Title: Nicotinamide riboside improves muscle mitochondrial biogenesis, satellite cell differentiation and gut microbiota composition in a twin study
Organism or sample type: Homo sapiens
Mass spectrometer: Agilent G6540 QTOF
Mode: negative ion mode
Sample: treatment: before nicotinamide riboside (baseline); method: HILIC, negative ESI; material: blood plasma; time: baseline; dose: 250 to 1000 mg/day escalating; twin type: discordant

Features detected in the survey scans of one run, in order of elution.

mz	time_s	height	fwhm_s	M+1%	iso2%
588.998	548	9.7e2	6	-	-
474.992	548	9.2e2	13	-	-
408.994	549	1.1e3	31	-	-
534.996	549	1.0e3	8	-	-
404.995	549	1.0e3	13	-	-
422.998	549	9.2e2	26	-	-
418.997	550	9.3e2	6	-	-
372.995	551	1.0e3	10	-	-
504.998	552	9.9e2	61	-	-
468.995	552	9.8e2	39	-	-
314.991	552	9.3e2	32	-	-
514.998	552	9.6e2	25	-	-
554.999	554	1.1e3	33	-	-
670.996	554	9.1e2	10	-	-
564.997	554	1.1e3	12	-	-
318.991	554	9.8e2	12	-	-
488.995	555	9.7e2	17	-	-
540.997	556	1.1e3	26	-	-
420.993	556	1.0e3	9	-	-
452.997	556	1.0e3	29	-	-
464.999	556	9.3e2	20	-	-
390.997	557	1.3e3	24	-	-
618.996	557	9.4e2	14	-	-
600.997	557	9.2e2	21	-	-
436.995	557	1.0e3	23	-	-
356.995	559	1.3e3	57	-	-
307.000	559	1.1e3	4	-	-
713.000	559	9.8e2	15	-	-
376.991	560	9.2e2	10	-	-
506.992	560	9.1e2	20	-	-
450.993	560	1.0e3	28	-	-
324.992	560	9.9e2	44	-	-
300.995	561	1.3e3	10	-	-
352.995	561	9.4e2	4	-	-
502.995	561	9.3e2	11	-	-
318.984	562	1.0e3	13	-	-
314.988	562	1.0e3	7	-	-
350.990	563	1.4e3	13	-	-
286.994	563	1.1e3	6	-	-
426.988	563	9.7e2	10	-	-
515.000	563	9.6e2	17	-	-
432.998	564	1.1e3	12	-	-
382.997	565	1.1e3	14	-	-
489.000	565	1.0e3	8	-	-
466.995	565	1.1e3	9	-	-
314.991	565	9.2e2	17	-	-
228.991	566	9.6e2	35	-	-
388.989	567	1.1e3	4	-	-
484.998	567	1.0e3	39	-	-
268.986	567	1.1e3	29	-	-
342.988	567	9.4e2	9	-	-
322.992	567	9.2e2	10	-	-
449.005	568	9.4e2	8	-	-
380.996	568	9.2e2	12	-	-
482.997	568	1.0e3	27	-	-
554.995	568	1.0e3	13	-	-
274.993	568	9.1e2	7	-	-
619.006	569	1.0e3	5	-	-
500.994	569	9.6e2	5	-	-
400.999	569	9.6e2	6	-	-
368.993	570	1.1e3	13	-	-
518.996	571	1.1e3	11	-	-
332.995	571	9.6e2	6	-	-
358.994	572	1.1e3	16	-	-
488.993	573	1.2e3	29	-	-
316.991	573	1.2e3	10	-	-
408.996	573	1.0e3	4	-	-
296.996	573	1.0e3	9	-	-
336.991	574	1.1e3	20	-	-
438.998	574	1.1e3	31	-	-
406.994	574	1.1e3	24	-	-
404.997	574	1.1e3	12	-	-
636.999	574	9.1e2	7	-	-
386.991	575	1.4e3	9	-	-
472.997	575	1.1e3	57	-	-
341.001	575	1.1e3	9	-	-
400.994	575	9.9e2	21	-	-
350.995	576	1.3e3	6	-	-
470.990	576	1.1e3	5	-	-
568.993	576	9.4e2	11	-	-
446.996	576	9.2e2	24	-	-
376.991	577	1.1e3	9	-	-
588.999	577	9.1e2	27	-	-
326.990	578	1.4e3	79	-	-
584.998	578	9.7e2	37	-	-
454.996	578	1.2e3	33	-	-
470.996	578	9.4e2	35	-	-
408.990	579	1.3e3	11	-	-
587.001	580	9.7e2	42	-	-
452.992	580	9.3e2	7	-	-
338.994	581	1.3e3	44	-	-
316.987	581	9.8e2	5	-	-
466.995	581	9.3e2	6	-	-
306.997	582	1.2e3	4	-	-
518.991	582	1.1e3	5	-	-
274.992	582	1.0e3	6	-	-
259.001	582	9.6e2	12	-	-
550.996	582	9.3e2	27	-	-
556.996	582	9.1e2	22	-	-
324.991	583	1.2e3	23	-	-
534.996	583	9.6e2	31	-	-
484.997	584	1.1e3	18	-	-
581.003	584	9.6e2	12	-	-
180.973	584	9.1e2	13	-	-
362.994	585	9.8e2	10	-	-
414.996	585	9.5e2	15	-	-
418.996	585	9.9e2	13	-	-
422.998	585	9.8e2	17	-	-
434.999	586	9.8e2	21	-	-
562.999	587	9.2e2	29	-	-
596.999	587	9.1e2	20	-	-
458.991	588	9.4e2	51	-	-
417.000	589	1.2e3	20	-	-
388.993	590	1.0e3	13	-	-
647.005	590	9.7e2	9	-	-
458.993	590	1.1e3	17	-	-
350.990	591	1.5e3	10	-	-
368.986	591	1.0e3	7	-	-
468.994	591	9.8e2	6	-	-
561.002	592	1.1e3	9	-	-
266.990	592	9.4e2	6	-	-
550.996	592	1.2e3	9	-	-
218.989	592	1.1e3	31	-	-
490.991	592	9.4e2	6	-	-
256.985	592	9.1e2	33	-	-
466.996	593	9.6e2	50	-	-
432.996	593	9.1e2	31	-	-
418.993	593	1.0e3	14	-	-
450.993	593	1.0e3	32	-	-
534.997	593	9.5e2	6	-	-
294.985	594	1.2e3	18	-	-
406.992	594	1.0e3	16	-	-
342.992	594	9.3e2	24	-	-
308.998	595	1.3e3	64	-	-
482.994	595	1.0e3	26	-	-
542.996	595	9.3e2	28	-	-
438.997	595	9.5e2	20	-	-
563.001	596	9.6e2	6	-	-
314.990	596	9.5e2	40	-	-
468.993	596	1.1e3	5	-	-
368.987	597	9.8e2	4	-	-
403.004	597	9.4e2	6	-	-
318.989	597	9.4e2	10	-	-
402.994	598	1.2e3	15	-	-
396.993	598	9.7e2	13	-	-
470.996	598	9.7e2	10	-	-
452.995	598	9.7e2	27	-	-
506.998	598	9.6e2	12	-	-
389.001	598	9.5e2	9	-	-
372.994	598	9.2e2	18	-	-
244.989	599	1.5e3	10	-	-
619.003	599	9.2e2	26	-	-
713.004	600	1.0e3	19	-	-
300.991	600	9.9e2	12	-	-
649.001	600	9.3e2	25	-	-
396.994	601	1.2e3	8	-	-
507.003	601	1.0e3	5	-	-
324.993	601	9.4e2	20	-	-
474.991	602	9.6e2	31	-	-
341.004	603	9.8e2	4	-	-
589.000	603	9.0e2	7	-	-
522.997	604	9.8e2	30	-	-
528.996	604	9.1e2	12	-	-
178.958	604	9.2e2	10	-	-
503.000	605	1.0e3	14	-	-
436.994	605	1.0e3	34	-	-
368.992	605	1.0e3	17	-	-
344.990	605	9.6e2	7	-	-
488.997	605	9.1e2	10	-	-
119.036	606	1.2e3	15	-	-
390.996	606	1.2e3	32	-	-
582.997	606	9.9e2	38	-	-
506.992	608	1.2e3	12	-	-
538.996	608	9.1e2	37	-	-
400.994	609	1.0e3	13	-	-
472.995	609	1.2e3	18	-	-
468.992	611	9.2e2	4	-	-
259.000	612	9.0e2	24	-	-
344.986	612	1.1e3	7	-	-
341.000	612	1.0e3	7	-	-
320.994	612	9.7e2	5	-	-
356.997	613	1.1e3	5	-	-
268.986	613	9.9e2	9	-	-
384.994	613	9.8e2	15	-	-
514.999	613	9.3e2	17	-	-
318.987	613	9.2e2	6	-	-
450.992	614	1.2e3	7	-	-
524.996	614	9.5e2	13	-	-
400.987	614	9.1e2	8	-	-
274.996	614	9.8e2	10	-	-
440.996	615	1.1e3	39	-	-
390.999	615	1.0e3	7	-	-
334.998	615	9.5e2	2	-	-
394.989	616	1.1e3	57	-	-
218.991	616	9.8e2	6	-	-
412.991	617	9.5e2	17	-	-
300.996	617	9.4e2	7	-	-
180.988	617	9.3e2	26	-	-
490.997	617	1.1e3	21	-	-
432.996	617	1.1e3	36	-	-
